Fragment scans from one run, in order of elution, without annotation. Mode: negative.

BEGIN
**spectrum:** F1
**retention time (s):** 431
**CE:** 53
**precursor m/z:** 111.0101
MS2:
55.0187: 447
81.9015: 204
83.0144: 999
91.9897: 349
111.0108: 253
END

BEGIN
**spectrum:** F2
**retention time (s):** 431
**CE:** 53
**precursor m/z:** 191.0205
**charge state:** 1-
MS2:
59.0138: 417
71.0139: 623
92.0800: 217
112.9894: 999
END

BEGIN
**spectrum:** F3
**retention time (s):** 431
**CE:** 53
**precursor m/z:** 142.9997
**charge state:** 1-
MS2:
53.4922: 660
67.8581: 727
82.2292: 774
87.3902: 999
99.3875: 747
104.4769: 698
107.9682: 789
108.7857: 745
109.1744: 815
112.3883: 716
END

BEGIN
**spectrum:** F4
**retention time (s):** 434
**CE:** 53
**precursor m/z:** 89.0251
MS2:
52.9615: 8
71.0140: 31
85.0583: 9
87.0097: 15
89.0251: 999
END

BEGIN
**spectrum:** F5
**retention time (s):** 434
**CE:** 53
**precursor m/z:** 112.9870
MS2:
68.9958: 999
112.9872: 32
END

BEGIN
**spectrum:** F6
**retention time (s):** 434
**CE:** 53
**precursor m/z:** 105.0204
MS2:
59.0137: 215
72.9933: 366
75.0091: 468
91.9909: 260
105.0207: 999
END

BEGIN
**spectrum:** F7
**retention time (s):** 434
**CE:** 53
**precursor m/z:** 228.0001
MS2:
50.3640: 752
50.8202: 678
83.3799: 860
92.6773: 747
112.3162: 999
144.1529: 927
END

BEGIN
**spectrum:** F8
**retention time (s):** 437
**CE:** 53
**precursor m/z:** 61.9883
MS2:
61.9883: 999
END

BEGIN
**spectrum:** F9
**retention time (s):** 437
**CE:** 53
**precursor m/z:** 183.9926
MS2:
68.9959: 999
69.9993: 444
79.9158: 54
91.9931: 155
112.9874: 74
113.9905: 146
127.1096: 44
END

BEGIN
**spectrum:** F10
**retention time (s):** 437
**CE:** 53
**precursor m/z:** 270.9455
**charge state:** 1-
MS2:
78.9192: 999
END

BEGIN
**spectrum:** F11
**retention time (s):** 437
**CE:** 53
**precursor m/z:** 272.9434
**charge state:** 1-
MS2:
78.9192: 16
80.9173: 999
END

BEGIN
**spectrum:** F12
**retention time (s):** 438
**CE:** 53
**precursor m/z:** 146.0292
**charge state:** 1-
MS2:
58.9958: 983
60.0767: 764
70.9449: 733
76.9989: 820
106.9705: 916
143.0507: 999
END

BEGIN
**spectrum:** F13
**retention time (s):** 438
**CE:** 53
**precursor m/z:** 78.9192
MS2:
78.9192: 999
END

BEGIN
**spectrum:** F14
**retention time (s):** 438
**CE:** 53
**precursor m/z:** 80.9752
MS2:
80.9173: 999
END

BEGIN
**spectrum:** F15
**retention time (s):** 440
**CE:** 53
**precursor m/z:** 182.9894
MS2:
68.9958: 999
112.9870: 235
END

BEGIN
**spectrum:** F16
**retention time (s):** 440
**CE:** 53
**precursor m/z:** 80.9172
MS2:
80.9173: 999
END

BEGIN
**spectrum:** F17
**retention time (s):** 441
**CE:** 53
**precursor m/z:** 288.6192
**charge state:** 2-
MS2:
66.7647: 18
79.9577: 697
80.9656: 82
94.5730: 21
96.9612: 999
100.8289: 23
104.9171: 20
106.9821: 71
111.4457: 27
124.0092: 43
131.1203: 21
177.1657: 24
288.6197: 162
448.1180: 25
480.2782: 165
514.8374: 25
END

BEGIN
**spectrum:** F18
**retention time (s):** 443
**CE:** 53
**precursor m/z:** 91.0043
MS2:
54.0882: 844
55.6676: 850
60.6865: 959
61.7577: 974
63.4188: 908
68.9863: 999
88.4938: 986
END

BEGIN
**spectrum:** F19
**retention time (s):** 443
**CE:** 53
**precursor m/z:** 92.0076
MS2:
51.6626: 738
59.2469: 791
73.5954: 999
78.4891: 902
87.9585: 931
END

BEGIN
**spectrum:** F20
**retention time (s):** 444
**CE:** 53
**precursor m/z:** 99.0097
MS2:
54.0988: 335
57.4140: 263
65.4719: 329
71.0140: 999
74.5805: 270
91.7543: 352
91.9891: 311
93.2722: 355
END

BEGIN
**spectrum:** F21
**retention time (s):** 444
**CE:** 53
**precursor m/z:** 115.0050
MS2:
71.0140: 999
78.9563: 330
91.9889: 808
91.9949: 731
END

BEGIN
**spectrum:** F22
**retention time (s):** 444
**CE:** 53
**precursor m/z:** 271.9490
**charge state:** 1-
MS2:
55.4819: 18
71.4911: 19
78.9192: 999
91.9926: 51
94.1834: 22
103.1704: 23
107.8283: 21
117.4298: 19
157.9742: 24
158.2277: 23
END

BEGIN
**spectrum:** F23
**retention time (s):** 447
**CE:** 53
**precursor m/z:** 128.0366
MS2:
52.8805: 65
64.2650: 80
74.5768: 76
75.4969: 67
91.9927: 361
94.9783: 80
107.7579: 92
128.0369: 999
END

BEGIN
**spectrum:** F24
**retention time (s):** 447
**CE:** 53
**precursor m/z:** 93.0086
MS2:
65.0145: 758
66.5890: 296
93.0102: 999
END

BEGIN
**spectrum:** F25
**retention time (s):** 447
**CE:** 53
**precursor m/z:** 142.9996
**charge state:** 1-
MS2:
91.9331: 430
91.9902: 999
112.8658: 452
143.0004: 690
END

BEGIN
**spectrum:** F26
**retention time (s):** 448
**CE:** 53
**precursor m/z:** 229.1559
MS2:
68.9958: 999
71.0139: 12
112.9870: 305
182.9895: 90
END

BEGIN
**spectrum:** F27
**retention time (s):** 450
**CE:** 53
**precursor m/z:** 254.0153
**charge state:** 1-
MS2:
61.9884: 999
END

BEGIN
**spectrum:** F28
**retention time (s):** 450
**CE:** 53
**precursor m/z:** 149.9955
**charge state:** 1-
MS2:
58.9003: 249
86.0067: 301
91.9942: 353
94.9950: 325
98.8772: 340
101.8557: 348
103.1123: 334
117.9383: 308
149.9963: 999
END

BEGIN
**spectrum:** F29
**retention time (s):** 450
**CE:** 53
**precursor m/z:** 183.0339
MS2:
68.9958: 999
80.9656: 120
112.9871: 259
END

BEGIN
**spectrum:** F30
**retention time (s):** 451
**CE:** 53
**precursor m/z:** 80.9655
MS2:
55.9293: 47
63.9681: 55
80.9656: 999
END

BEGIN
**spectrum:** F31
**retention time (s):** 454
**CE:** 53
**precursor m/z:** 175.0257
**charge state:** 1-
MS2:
87.0095: 889
88.0128: 718
91.9909: 999
116.0079: 374
END

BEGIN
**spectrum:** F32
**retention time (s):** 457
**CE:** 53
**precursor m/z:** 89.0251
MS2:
62.5332: 13
71.0140: 32
76.8867: 10
89.0251: 999
END

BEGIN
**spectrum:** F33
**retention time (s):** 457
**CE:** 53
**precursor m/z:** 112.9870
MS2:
68.9958: 999
112.9868: 39
END

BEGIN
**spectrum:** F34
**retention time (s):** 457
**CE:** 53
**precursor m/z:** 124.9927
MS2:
79.9578: 999
94.9817: 173
96.9612: 14
106.9821: 57
124.9928: 416
END

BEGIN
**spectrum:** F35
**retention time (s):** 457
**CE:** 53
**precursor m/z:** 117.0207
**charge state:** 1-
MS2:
51.0281: 20
56.9615: 20
73.0297: 999
75.9866: 19
91.9896: 79
99.0098: 76
117.0208: 253
END

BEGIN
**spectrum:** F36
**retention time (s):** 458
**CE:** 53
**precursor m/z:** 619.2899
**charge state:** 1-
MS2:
78.9594: 999
91.9889: 89
96.9708: 52
152.9973: 76
265.2883: 29
348.7809: 27
576.5698: 24
619.2914: 205
END

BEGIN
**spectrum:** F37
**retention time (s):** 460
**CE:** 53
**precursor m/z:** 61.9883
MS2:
61.9883: 999
END

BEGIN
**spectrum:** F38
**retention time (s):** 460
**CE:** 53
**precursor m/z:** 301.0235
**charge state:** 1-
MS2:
64.9703: 12
79.9577: 999
91.9927: 28
94.9817: 210
106.9823: 64
122.9774: 16
124.9929: 378
END

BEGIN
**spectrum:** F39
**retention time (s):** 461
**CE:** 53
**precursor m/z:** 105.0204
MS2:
59.0137: 198
72.9932: 394
75.0090: 347
91.0725: 116
91.9891: 203
91.9943: 157
105.0206: 999
END

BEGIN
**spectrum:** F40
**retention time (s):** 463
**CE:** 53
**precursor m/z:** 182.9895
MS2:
68.9958: 999
112.9871: 242
END

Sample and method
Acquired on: Thermo Q Exactive Orbitrap
Run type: pooled QC
Run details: material: Duodenum; treatment group: Quality Control; chromatography: HILIC; Merck SeQuant ZIC-HILIC (150 x 2.1 mm, 5 µm); sample source: Quality Control
Data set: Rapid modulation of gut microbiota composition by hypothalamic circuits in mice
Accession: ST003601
